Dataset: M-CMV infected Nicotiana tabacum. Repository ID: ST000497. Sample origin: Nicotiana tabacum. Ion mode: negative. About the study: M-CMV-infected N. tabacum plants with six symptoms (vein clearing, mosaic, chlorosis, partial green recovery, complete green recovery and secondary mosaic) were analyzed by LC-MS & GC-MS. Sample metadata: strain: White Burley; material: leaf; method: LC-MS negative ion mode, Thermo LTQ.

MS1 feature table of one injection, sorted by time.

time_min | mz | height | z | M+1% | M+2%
0.66 | 208.0 | 6.9e4 | - | - | -
0.66 | 346.9 | 1.3e4 | - | - | -
0.66 | 649.9 | 1.1e4 | - | - | -
0.66 | 448.0 | 9.9e3 | - | - | -
0.66 | 447.0 | 7.5e3 | - | - | -
0.66 | 284.2 | 6.7e3 | - | - | -
0.67 | 246.0 | 5.1e4 | 1 | 16 | -
0.67 | 244.9 | 3.3e4 | - | - | -
0.67 | 287.0 | 1.6e4 | - | - | -
0.67 | 471.0 | 7.5e3 | 1 | 51 | -
0.67 | 346.0 | 7.5e3 | - | - | -
0.67 | 533.9 | 6.7e3 | - | - | -
0.67 | 470.0 | 6.4e3 | - | - | -
0.67 | 152.1 | 6.0e3 | - | - | -
0.67 | 288.1 | 6.0e3 | - | - | -
0.67 | 145.1 | 4.2e5 | - | - | -
0.67 | 249.1 | 1.9e5 | 1 | 9 | 4
0.67 | 370.0 | 3.5e4 | 1 | 32 | -
0.67 | 248.2 | 3.2e4 | - | - | -
0.67 | 329.2 | 2.9e4 | 1 | 18 | -
0.67 | 369.3 | 1.7e4 | - | - | -
0.67 | 515.9 | 1.6e4 | 1 | 31 | 24
0.67 | 291.1 | 1.2e4 | - | - | -
0.67 | 553.9 | 1.1e4 | 1 | 43 | -
0.67 | 315.1 | 1.0e4 | - | - | -
0.67 | 595.0 | 1.0e4 | 1 | 39 | -
0.67 | 515.0 | 7.5e3 | - | - | -
0.67 | 556.1 | 7.3e3 | - | - | -
0.68 | 186.1 | 7.2e5 | 1 | 7 | 3
0.68 | 332.1 | 1.7e5 | 1 | 16 | 4
0.68 | 373.1 | 8.2e4 | 1 | 25 | 9
0.68 | 118.1 | 7.1e4 | - | - | -
0.68 | 191.0 | 6.3e4 | - | - | -
0.68 | 325.1 | 5.9e4 | 1 | 14 | 7
0.68 | 222.1 | 4.6e4 | - | - | -
0.68 | 331.3 | 4.0e4 | - | - | -
0.68 | 372.2 | 3.5e4 | - | - | -
0.68 | 411.1 | 3.1e4 | 1 | 20 | 15
0.68 | 232.1 | 2.9e4 | - | - | -
0.68 | 184.2 | 2.9e4 | - | - | -
0.68 | 167.1 | 2.5e4 | - | - | -
0.68 | 318.2 | 2.5e4 | - | - | -
0.68 | 105.0 | 2.5e4 | 1 | 15 | -
0.68 | 224.0 | 2.4e4 | - | - | -
0.68 | 149.1 | 2.4e4 | - | - | -
0.68 | 305.2 | 2.3e4 | - | - | -
0.68 | 286.0 | 2.3e4 | - | - | -
0.68 | 557.0 | 1.6e4 | 1 | 33 | -
0.68 | 168.2 | 1.4e4 | 1 | 21 | -
0.68 | 319.1 | 1.3e4 | - | - | -
0.68 | 117.2 | 1.1e4 | - | - | -
0.68 | 330.5 | 1.1e4 | - | - | -
0.68 | 104.0 | 9.7e3 | - | - | -
0.68 | 233.1 | 9.0e3 | - | - | -
0.68 | 356.0 | 8.4e3 | - | - | -
0.68 | 221.1 | 8.3e3 | - | - | -
0.68 | 459.3 | 7.8e3 | - | - | -
0.68 | 166.1 | 7.7e3 | - | - | -
0.68 | 513.1 | 7.4e3 | 1 | 55 | -
0.68 | 579.0 | 6.6e3 | - | - | -
0.68 | 408.0 | 6.1e3 | - | - | -
0.69 | 185.1 | 1.5e5 | - | - | -
0.69 | 97.0 | 1.4e5 | - | - | -
0.69 | 242.1 | 4.7e4 | 1 | 13 | -
0.69 | 173.2 | 4.6e4 | 1 | 17 | -
0.69 | 366.1 | 4.5e4 | 1 | 38 | -
0.69 | 99.0 | 4.1e4 | - | - | -
0.69 | 133.0 | 3.2e4 | 1 | 19 | -
0.69 | 215.1 | 2.2e4 | 1 | 20 | -
0.69 | 404.1 | 1.8e4 | 1 | 33 | -
0.69 | 119.0 | 1.7e4 | - | - | -
0.69 | 341.2 | 1.6e4 | - | - | -
0.69 | 225.0 | 1.4e4 | - | - | -
0.69 | 410.1 | 1.4e4 | - | - | -
0.69 | 223.0 | 1.4e4 | - | - | -
0.69 | 360.1 | 1.3e4 | - | - | -
0.69 | 102.1 | 1.3e4 | - | - | -
0.69 | 359.0 | 1.2e4 | - | - | -
0.69 | 88.1 | 1.1e4 | - | - | -
0.69 | 549.8 | 1.1e4 | - | - | -
0.69 | 398.1 | 9.4e3 | 1 | 42 | -
0.69 | 354.1 | 9.2e3 | - | - | -
0.69 | 219.0 | 8.8e3 | - | - | -
0.69 | 83.0 | 7.8e3 | - | - | -
0.69 | 217.0 | 7.4e3 | - | - | -
0.69 | 311.1 | 7.2e3 | - | - | -
0.69 | 298.2 | 6.9e3 | - | - | -
0.69 | 179.0 | 3.6e5 | 1 | 7 | 4
0.69 | 89.0 | 2.7e4 | - | - | -
0.69 | 224.1 | 1.5e4 | - | - | -
0.69 | 157.1 | 1.4e4 | - | - | -
0.69 | 365.2 | 1.0e4 | - | - | -
0.69 | 397.1 | 1.0e4 | - | - | -
0.69 | 143.1 | 9.9e3 | - | - | -
0.69 | 268.0 | 9.1e3 | - | - | -
0.69 | 285.1 | 8.8e3 | - | - | -
0.69 | 151.1 | 8.0e3 | - | - | -
0.69 | 435.1 | 7.3e3 | 1 | 27 | -
0.69 | 241.1 | 6.2e3 | - | - | -
0.69 | 388.1 | 6.1e3 | - | - | -
